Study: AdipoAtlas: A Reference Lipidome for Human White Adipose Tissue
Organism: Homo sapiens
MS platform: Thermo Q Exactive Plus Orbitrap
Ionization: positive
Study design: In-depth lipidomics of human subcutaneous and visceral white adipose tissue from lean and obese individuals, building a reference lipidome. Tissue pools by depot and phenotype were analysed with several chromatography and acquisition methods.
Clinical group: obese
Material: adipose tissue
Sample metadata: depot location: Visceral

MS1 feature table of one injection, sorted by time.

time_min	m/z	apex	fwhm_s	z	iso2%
0.50	230.140	2.0e6	2	-	-
0.50	168.102	2.0e6	3	-	-
0.50	156.102	2.0e6	2	-	-
0.50	244.156	1.9e6	2	-	-
0.50	231.124	1.8e6	2	-	-
0.50	161.082	1.8e6	3	-	-
0.50	122.097	1.6e6	2	-	-
0.50	128.082	1.5e6	3	-	-
0.50	212.164	1.2e6	3	-	-
0.50	194.154	1.2e6	3	-	-
0.50	154.086	1.1e6	3	-	-
0.50	112.087	5.0e6	3	-	-
0.50	184.144	4.7e6	3	-	-
0.50	128.143	4.4e6	2	-	-
0.50	154.134	4.2e6	3	-	-
0.50	212.176	4.1e6	3	-	-
0.50	115.123	3.5e6	2	-	-
0.50	103.956	3.4e6	4	-	-
0.50	182.165	3.2e6	3	-	-
0.50	145.097	3.2e6	2	-	-
0.50	131.118	3.2e6	2	-	-
0.50	159.113	3.1e6	3	-	-
0.50	101.071	3.1e6	2	-	-
0.50	302.197	2.5e6	2	-	-
0.50	220.156	2.5e6	2	-	-
0.50	199.181	2.5e6	2	-	-
0.50	246.171	2.4e6	2	-	-
0.50	195.160	1.6e6	3	-	-
0.50	131.082	1.6e6	2	-	-
0.50	105.954	1.5e6	4	-	-
0.50	174.149	1.3e6	2	-	-
0.50	228.196	1.3e6	2	-	-
0.50	196.170	1.3e6	3	-	-
0.50	332.244	1.1e6	2	-	-
0.50	274.202	1.0e6	2	-	-
0.51	121.966	1.5e6	6	-	-
0.51	117.103	8.6e5	3	-	-
0.51	182.985	6.2e5	6	-	-
0.56	210.058	1.4e6	31	-	-
0.58	101.080	6.1e5	22	-	-
0.60	149.023	5.3e5	9	-	-
0.65	214.084	6.1e5	12	-	-
0.74	105.954	5.7e5	13	-	-
0.75	164.921	4.8e5	22	-	-
0.77	214.084	7.6e5	6	-	-
0.80	125.986	1.5e6	24	-	-
0.81	167.013	9.9e5	23	1	-
0.81	220.935	5.2e5	22	-	-
0.84	214.084	5.5e5	10	-	-
0.95	468.959	1.9e6	7	-	-
0.95	513.320	1.1e6	7	-	-
0.95	527.661	1.1e6	8	3	-
0.95	226.945	5.1e5	3	-	-
0.95	463.283	4.7e5	2	-	-
0.95	236.072	2.5e6	7	-	-
0.95	430.265	1.6e6	9	2	-
0.95	203.053	7.2e5	6	-	-
0.95	329.129	6.5e5	9	-	-
0.95	525.809	5.9e5	8	-	-
0.95	159.967	5.9e5	5	-	-
0.95	291.070	5.8e5	8	-	-
0.95	478.844	4.8e5	3	-	-
0.96	218.920	4.7e6	5	-	-
0.96	672.409	3.2e6	8	2	-
0.96	273.117	2.3e6	8	-	-
0.96	498.310	2.1e6	8	-	-
0.96	454.284	1.7e6	7	3	-
0.96	354.894	1.7e6	5	-	-
0.96	408.251	1.3e6	9	2	-
0.96	547.320	1.3e6	8	2	-
0.96	422.882	1.3e6	4	-	-
0.96	302.196	1.2e6	9	-	-
0.96	520.795	9.8e5	7	2	-
0.96	221.170	9.3e5	8	-	-
0.96	287.107	9.1e5	8	-	-
0.96	542.336	9.1e5	8	3	-
0.96	476.769	9.1e5	4	2	-
0.96	410.856	8.3e5	4	-	-
0.96	439.608	7.9e5	9	-	-
0.96	484.303	7.8e5	9	-	-
0.96	470.611	7.0e5	6	-	-
0.96	760.822	6.7e5	5	-	-
0.96	411.234	5.9e5	9	-	-
0.96	591.848	5.9e5	8	-	-
0.96	315.204	5.7e5	8	-	-
0.96	342.869	5.6e5	3	-	-
0.96	215.075	5.5e5	10	-	-
0.96	299.119	5.2e5	7	-	-
0.96	424.933	5.0e5	4	-	-
0.96	393.228	4.8e5	3	-	-
0.96	154.059	4.7e5	9	-	-
0.97	566.889	5.3e6	4	1	-
0.97	540.330	5.2e6	8	2	-
0.97	606.370	5.0e6	9	2	-
0.97	352.897	4.9e6	4	-	-
0.97	155.054	4.6e6	10	-	-
0.97	189.073	4.6e6	10	1	-
0.97	136.048	4.4e6	9	-	-
0.97	518.317	4.2e6	8	2	-
0.97	420.885	4.1e6	5	-	-
0.97	650.396	3.9e6	7	2	-
0.97	474.291	3.0e6	8	2	-
0.97	488.872	2.8e6	4	-	-
0.97	132.077	2.5e6	10	-	-
0.97	512.986	2.3e6	6	-	-
0.97	556.860	2.1e6	4	-	-
0.97	694.422	2.0e6	8	2	-
0.97	483.635	2.0e6	8	-	-
0.97	361.169	1.9e6	7	-	-
0.97	284.910	1.7e6	4	-	-
0.97	377.735	1.5e6	9	2	-
0.97	624.847	1.5e6	4	-	-
0.97	770.850	1.4e6	5	-	-
0.97	608.847	1.4e6	5	2	-
0.97	107.967	1.4e6	6	-	-
0.97	542.808	1.3e6	5	2	-
0.97	368.720	1.2e6	8	2	-
0.97	481.281	1.1e6	7	2	-
0.97	630.860	1.0e6	6	2	-
0.97	257.097	1.0e6	9	-	-
0.97	652.873	9.7e5	5	2	-
0.97	379.711	9.4e5	6	-	-
0.97	736.432	9.1e5	9	1	-
0.97	437.254	8.8e5	9	-	-
0.97	379.916	8.5e5	4	-	-
0.97	465.787	7.7e5	9	-	-
0.97	838.838	7.6e5	5	-	-
0.97	692.834	7.3e5	5	-	-
0.97	674.886	6.7e5	6	2	-
0.97	415.241	6.6e5	10	-	-
0.97	323.181	6.0e5	11	-	-
0.97	515.892	6.0e5	3	-	-
0.97	558.857	5.9e5	4	-	-
0.97	443.765	5.8e5	5	-	-
0.97	906.825	5.8e5	3	-	-
0.97	412.853	5.5e5	3	-	-
0.97	359.140	5.2e5	5	-	-
0.97	738.949	5.0e5	5	-	-
0.97	653.335	4.7e5	5	-	-
0.98	628.382	5.4e6	8	2	-
0.98	584.356	5.1e6	8	2	-
0.98	562.343	4.9e6	8	2	-
0.98	159.028	4.5e6	13	-	-
0.98	516.302	3.7e6	8	1	-
0.98	421.259	3.7e6	8	2	-
0.98	496.304	3.6e6	8	2	-
0.98	634.876	3.2e6	4	1	-
0.98	185.065	2.7e6	9	-	-
0.98	428.249	2.5e6	9	-	-
0.98	317.143	2.3e6	8	-	-
0.98	452.278	2.3e6	8	2	-
0.98	702.863	2.0e6	4	-	-
0.98	564.821	1.4e6	5	2	-
0.98	586.834	1.3e6	5	2	-
0.98	525.307	1.3e6	6	-	-
0.98	569.333	1.3e6	6	2	-
0.98	485.287	1.0e6	5	3	-
0.98	503.294	1.0e6	7	2	-
0.98	490.286	1.0e6	9	-	-
0.98	386.238	9.7e5	10	2	-
0.98	459.267	9.5e5	9	-	-
0.98	521.257	9.3e5	6	-	-
0.98	613.359	8.8e5	8	2	-
0.98	490.869	8.7e5	4	-	-
0.98	315.148	8.7e5	7	-	-
0.98	181.010	8.5e5	6	-	-
0.98	357.698	8.5e5	5	-	-
0.98	514.637	8.1e5	5	3	-
0.98	565.283	8.0e5	6	-	-
0.98	447.904	7.9e5	5	-	-
0.98	278.186	7.9e5	9	-	-
0.98	164.128	7.8e5	8	-	-
0.98	215.100	7.6e5	8	-	-
0.98	100.113	7.6e5	7	-	-
0.98	578.338	7.5e5	9	-	-
0.98	390.733	7.3e5	9	-	-
0.98	423.737	7.3e5	5	-	-
0.98	454.756	6.6e5	5	-	-
0.98	214.141	6.2e5	4	-	-
0.98	335.685	6.2e5	5	-	-
0.98	367.207	6.1e5	10	-	-
0.98	445.288	5.8e5	8	-	-
0.98	451.215	5.8e5	6	-	-
0.98	176.066	5.6e5	7	-	-
0.98	399.738	5.6e5	5	-	-
0.98	569.315	5.4e5	6	-	-
0.98	290.959	5.1e5	4	-	-
0.98	421.751	5.0e5	8	-	-
0.98	370.736	4.8e5	5	-	-
0.98	175.954	4.8e5	5	-	-
0.98	229.091	4.7e5	9	-	-
0.99	399.246	4.6e6	8	2	-
0.99	564.359	3.8e6	8	1	-
0.99	275.110	3.4e6	7	1	-
0.99	355.220	3.4e6	9	2	-
0.99	231.084	3.2e6	9	-	-
0.99	648.380	2.7e6	9	1	-
0.99	608.385	2.6e6	8	1	-
0.99	357.236	2.5e6	8	2	-
0.99	443.272	2.5e6	9	2	-
0.99	335.222	2.2e6	8	2	-
0.99	140.105	2.1e6	6	-	-
0.99	379.249	2.1e6	8	2	-
0.99	402.233	2.1e6	9	1	-
0.99	319.136	2.0e6	6	-	-
0.99	243.942	1.9e6	5	-	-
0.99	692.406	1.7e6	9	1	-
0.99	235.238	1.6e6	6	-	-
0.99	446.260	1.6e6	8	-	-
0.99	498.645	1.4e6	8	3	-
0.99	139.050	1.4e6	10	-	-
0.99	469.294	1.4e6	7	-	-
0.99	393.209	1.2e6	6	-	-
0.99	716.435	1.0e6	6	2	-
0.99	363.162	1.0e6	6	-	-
0.99	140.068	1.0e6	5	-	-
0.99	132.102	9.9e5	12	-	-
0.99	433.205	9.6e5	6	-	-
0.99	154.984	9.4e5	6	-	-
0.99	591.346	9.2e5	9	-	-
0.99	324.694	8.8e5	9	-	-
0.99	345.152	8.8e5	7	-	-
0.99	477.231	8.7e5	7	-	-
0.99	437.236	8.4e5	6	-	-
0.99	106.087	8.3e5	10	-	-
0.99	242.925	8.2e5	6	-	-
0.99	609.309	8.0e5	6	-	-
0.99	154.097	8.0e5	8	-	-
0.99	657.385	7.7e5	5	-	-
0.99	171.063	7.5e5	10	-	-
0.99	635.372	7.5e5	6	2	-
0.99	481.262	7.4e5	5	-	-
0.99	525.289	6.4e5	6	-	-
0.99	499.962	6.3e5	7	3	-
0.99	311.929	6.3e5	5	-	-
0.99	171.169	6.0e5	9	-	-
0.99	244.700	6.0e5	7	-	-
0.99	696.438	5.9e5	8	-	-
0.99	381.727	5.9e5	2	-	-
0.99	153.066	5.9e5	11	-	-
0.99	317.118	5.7e5	10	-	-
0.99	455.936	5.6e5	5	3	-
0.99	229.155	5.3e5	10	-	-
0.99	557.012	5.1e5	8	3	-
0.99	184.108	5.0e5	8	-	-
0.99	187.058	4.9e5	10	-	-
1.00	520.333	4.8e6	8	1	-
1.00	137.046	4.7e6	13	-	-
1.00	256.175	4.6e6	10	1	-
1.00	305.157	4.4e6	6	1	-
1.00	377.233	4.4e6	9	1	-
1.00	604.354	4.4e6	8	1	-
1.00	560.328	4.3e6	8	1	-
1.00	272.186	3.1e6	8	-	-
1.00	472.275	3.1e6	9	1	-
1.00	246.206	2.8e6	8	-	-
1.00	358.207	2.7e6	9	1	-
1.00	349.183	2.1e6	6	-	-
1.00	253.128	2.0e6	10	-	-
1.00	401.262	1.9e6	8	2	-
1.00	465.286	1.7e6	8	-	-
1.00	384.223	1.7e6	8	-	-
1.00	346.707	1.4e6	8	-	-
1.00	209.102	1.3e6	12	-	-
1.00	297.154	1.0e6	9	-	-
1.00	405.196	1.0e6	7	-	-
1.00	194.118	1.0e6	6	-	-
1.00	423.275	1.0e6	9	2	-
1.00	389.178	9.9e5	6	-	-
1.00	513.654	8.8e5	7	-	-
1.00	134.118	8.8e5	8	-	-
1.00	453.343	8.6e5	12	-	-
1.00	301.126	8.2e5	8	-	-
1.00	121.040	7.9e5	8	-	-
1.00	738.448	7.7e5	7	-	-
1.00	340.197	7.7e5	11	-	-
1.00	622.365	6.5e5	9	-	-
1.00	360.238	6.1e5	6	-	-
1.00	407.189	6.0e5	7	-	-
1.00	509.312	5.9e5	7	-	-
1.00	460.275	5.8e5	9	-	-
1.00	530.281	5.7e5	8	-	-
1.00	780.458	5.6e5	7	-	-
1.00	177.112	5.5e5	10	-	-
1.00	244.191	5.3e5	4	-	-
1.00	486.255	5.2e5	9	-	-
1.00	212.089	5.2e5	8	-	-
1.01	283.175	5.0e6	9	1	-
1.01	314.181	3.5e6	9	1	-
1.01	162.112	2.1e6	9	-	-
1.01	228.121	1.7e6	11	-	-
1.01	270.155	1.7e6	11	-	-
1.01	333.207	1.4e6	7	2	-
1.01	483.969	1.4e6	8	-	-
1.01	534.312	9.9e5	8	-	-
1.01	201.073	9.2e5	7	-	-
1.01	348.722	8.3e5	10	-	-
1.01	130.086	7.5e5	11	-	-
1.01	166.086	7.2e5	13	-	-
1.01	401.724	7.2e5	7	-	-
1.01	185.129	6.9e5	10	-	-
1.01	352.232	6.8e5	12	-	-
1.01	280.092	6.4e5	9	-	-
1.01	323.170	5.2e5	10	-	-
1.01	338.136	5.1e5	6	-	-
1.01	364.225	5.1e5	7	-	-
1.01	226.957	5.0e5	7	-	-
1.01	135.059	4.8e5	6	-	-
1.01	204.123	3.1e6	9	1	-
1.01	240.144	1.2e6	10	-	-
1.01	326.709	1.2e6	7	-	-
1.01	200.089	1.1e6	8	-	-
1.01	200.145	1.0e6	9	-	-
1.01	487.299	9.7e5	7	2	-
1.01	460.254	7.5e5	8	-	-
1.01	181.963	6.8e5	9	-	-
1.01	264.196	5.2e5	7	-	-
1.01	371.227	5.2e5	9	-	-
1.01	342.212	5.0e5	10	-	-
1.01	255.226	5.0e5	10	-	-
1.01	231.120	4.9e5	4	-	-
1.01	289.126	4.7e5	5	-	-
1.02	149.129	4.6e6	8	1	-
1.02	243.183	3.7e6	9	2	-
1.02	245.100	1.4e6	7	-	-
1.02	270.978	1.1e6	7	-	-
1.02	244.198	1.0e6	10	-	-
1.02	485.359	9.2e5	8	-	-
1.02	194.118	8.4e5	9	-	-
1.02	138.091	5.9e5	8	-	-
1.02	257.162	5.5e5	7	-	-
1.02	130.159	5.5e5	17	-	-
1.02	161.019	5.2e5	6	-	-
1.02	173.059	4.7e5	7	-	-
1.03	265.204	4.4e6	9	2	-
1.03	104.107	3.0e6	8	-	-
1.03	212.118	2.6e6	9	1	-
1.03	340.259	1.5e6	12	1	-
1.03	327.201	1.5e6	9	-	-
1.03	652.411	1.2e6	8	-	-
1.03	300.700	1.0e6	8	-	-
1.03	416.249	9.4e5	8	-	-
1.03	599.390	9.4e5	8	-	-
1.03	258.110	8.7e5	10	-	-
1.03	218.139	8.6e5	16	-	-
1.03	150.104	7.1e5	9	-	-
1.03	144.102	6.4e5	13	-	-
1.03	247.180	6.0e5	9	-	-
1.03	219.060	4.7e5	7	-	-
1.04	348.210	3.0e6	10	1	-
1.04	135.003	2.0e6	7	-	-
1.04	529.400	1.4e6	8	1	-
1.04	129.102	1.1e6	15	-	-
1.04	170.190	8.1e5	8	-	-
1.04	359.191	7.3e5	14	-	-
1.04	362.151	6.5e5	12	-	-
1.04	122.097	6.3e5	12	-	-
1.05	168.123	2.4e6	11	-	-
1.05	183.102	1.2e6	4	-	-
1.05	372.223	1.1e6	9	-	-
1.05	298.186	5.0e5	8	-	-
1.07	380.169	2.4e6	12	1	-
1.07	212.149	1.1e6	10	-	-
1.07	328.197	8.0e5	9	-	-
1.08	179.965	1.4e6	8	-	-
1.08	284.170	9.9e5	8	-	-
1.08	157.084	9.3e5	11	-	-
1.08	107.071	5.9e5	15	-	-
1.08	196.118	5.7e5	10	-	-
1.08	214.084	5.4e5	6	-	-
1.08	223.118	2.7e6	10	1	-
1.08	116.071	1.6e6	11	-	-
1.08	195.088	1.6e6	11	-	-
1.08	179.091	1.5e6	9	-	-
1.08	178.107	1.1e6	11	-	-
1.08	158.081	7.1e5	10	-	-
1.08	197.079	6.6e5	10	-	-
1.08	258.012	6.3e5	11	-	-
1.08	213.110	4.7e5	12	-	-
1.09	296.170	2.5e6	10	1	-
1.09	357.215	1.2e6	5	2	-
1.09	209.138	1.2e6	9	-	-
1.09	223.094	1.1e6	10	-	-
1.09	256.015	9.2e5	11	-	-
1.09	117.055	8.5e5	9	-	-
1.09	128.046	7.8e5	9	-	-
1.09	224.128	6.6e5	19	-	-
1.10	430.244	2.3e6	6	1	-
1.10	157.086	8.0e5	13	-	-
1.10	237.110	7.1e5	10	-	-
1.10	181.084	6.3e5	10	-	-
1.10	186.113	5.3e5	10	-	-
1.11	358.187	3.3e6	13	-	-
1.11	225.110	2.6e6	11	-	-
1.11	216.067	2.0e6	7	-	-
1.11	215.125	1.9e6	10	-	-
1.11	253.105	1.6e6	9	-	-
1.11	283.152	1.2e6	11	-	-
1.11	255.120	8.8e5	9	-	-
1.11	281.136	5.6e5	11	-	-
